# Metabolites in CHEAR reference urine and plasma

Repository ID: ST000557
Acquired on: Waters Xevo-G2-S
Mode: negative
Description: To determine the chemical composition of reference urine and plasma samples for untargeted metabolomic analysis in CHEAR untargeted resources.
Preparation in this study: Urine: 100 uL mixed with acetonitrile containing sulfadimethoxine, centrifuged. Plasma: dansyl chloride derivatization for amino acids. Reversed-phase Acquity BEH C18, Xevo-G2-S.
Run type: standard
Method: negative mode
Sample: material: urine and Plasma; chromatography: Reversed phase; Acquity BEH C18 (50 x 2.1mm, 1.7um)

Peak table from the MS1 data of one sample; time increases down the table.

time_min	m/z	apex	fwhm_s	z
5.21	747.032	1.5e3	10	-
5.22	258.999	3.0e3	10	-
5.22	473.006	1.8e3	9	-
5.22	365.003	1.8e3	5	-
5.22	238.993	1.7e3	26	-
5.22	482.992	1.6e3	10	-
5.22	206.987	1.5e3	22	-
5.22	681.023	1.4e3	8	-
5.24	381.005	2.1e3	17	-
5.24	343.003	1.9e3	10	-
5.24	347.013	1.7e3	8	-
5.24	539.002	1.7e3	8	-
5.24	359.010	1.6e3	11	-
5.24	503.003	1.6e3	9	-
5.24	541.018	1.5e3	7	-
5.24	543.030	1.5e3	23	-
5.24	407.000	1.5e3	13	-
5.24	653.022	1.4e3	13	-
5.26	314.987	2.6e3	15	-
5.26	436.996	2.1e3	24	-
5.26	519.010	2.0e3	17	-
5.26	729.026	1.7e3	9	-
5.26	188.996	1.7e3	8	-
5.26	529.004	1.7e3	9	-
5.26	417.012	1.6e3	8	-
5.26	129.939	1.4e3	5	-
5.26	593.038	1.4e3	8	-
5.26	216.990	1.4e3	10	-
5.27	341.005	3.1e3	32	-
5.27	309.001	2.9e3	9	-
5.27	318.990	2.7e3	11	-
5.27	371.005	2.6e3	5	-
5.27	527.015	2.2e3	8	-
5.27	428.998	1.8e3	36	-
5.27	252.986	1.8e3	11	-
5.27	437.026	1.6e3	16	-
5.27	323.018	1.6e3	8	-
5.27	530.986	1.5e3	23	-
5.27	194.990	1.5e3	9	-
5.27	499.026	1.4e3	11	-
5.30	379.002	2.1e3	8	-
5.30	351.010	2.0e3	40	-
5.30	319.011	1.6e3	7	-
5.30	500.999	1.5e3	9	-
5.30	693.033	1.4e3	11	-
5.30	424.982	1.4e3	16	-
5.30	569.035	1.4e3	9	-
5.31	373.007	3.3e3	14	-
5.31	262.995	2.4e3	7	-
5.31	426.999	2.3e3	9	-
5.31	423.005	2.2e3	20	-
5.31	476.994	2.1e3	16	-
5.31	468.994	2.1e3	14	-
5.31	361.007	2.0e3	11	-
5.31	266.982	2.0e3	8	-
5.31	613.010	2.0e3	14	-
5.31	405.018	1.9e3	7	-
5.31	480.995	1.9e3	8	-
5.31	180.992	1.8e3	23	-
5.31	489.015	1.7e3	10	-
5.31	490.992	1.7e3	17	-
5.31	563.004	1.7e3	9	-
5.31	445.013	1.6e3	11	-
5.31	466.990	1.6e3	10	-
5.31	334.984	1.5e3	9	-
5.31	403.022	1.5e3	11	-
5.31	295.011	1.4e3	9	-
5.31	248.988	1.4e3	6	-
5.31	412.987	1.4e3	14	-
5.33	383.010	2.8e3	16	-
5.33	410.993	2.3e3	17	-
5.33	475.012	2.2e3	5	-
5.33	416.991	2.0e3	7	-
5.33	343.015	1.9e3	7	-
5.33	327.005	1.8e3	13	-
5.33	452.998	1.8e3	21	-
5.33	280.984	1.8e3	8	-
5.33	342.984	1.8e3	16	-
5.33	741.028	1.7e3	7	-
5.33	354.985	1.7e3	21	-
5.33	433.013	1.6e3	7	-
5.33	512.999	1.6e3	6	-
5.33	841.023	1.5e3	16	-
5.33	635.016	1.5e3	14	-
5.33	460.994	1.5e3	9	-
5.33	439.008	1.4e3	11	-
5.35	300.996	2.5e3	14	-
5.35	368.991	2.3e3	18	-
5.35	385.007	2.2e3	34	-
5.35	382.988	2.0e3	16	-
5.35	145.931	1.9e3	42	-
5.35	228.983	1.9e3	21	-
5.35	326.982	1.7e3	22	-
5.35	589.022	1.4e3	6	-
5.35	335.014	1.4e3	11	-
5.35	617.005	1.4e3	7	-
5.35	655.012	1.4e3	11	-
5.35	404.991	1.4e3	6	-
5.36	274.998	2.7e3	6	-
5.36	278.988	2.3e3	20	-
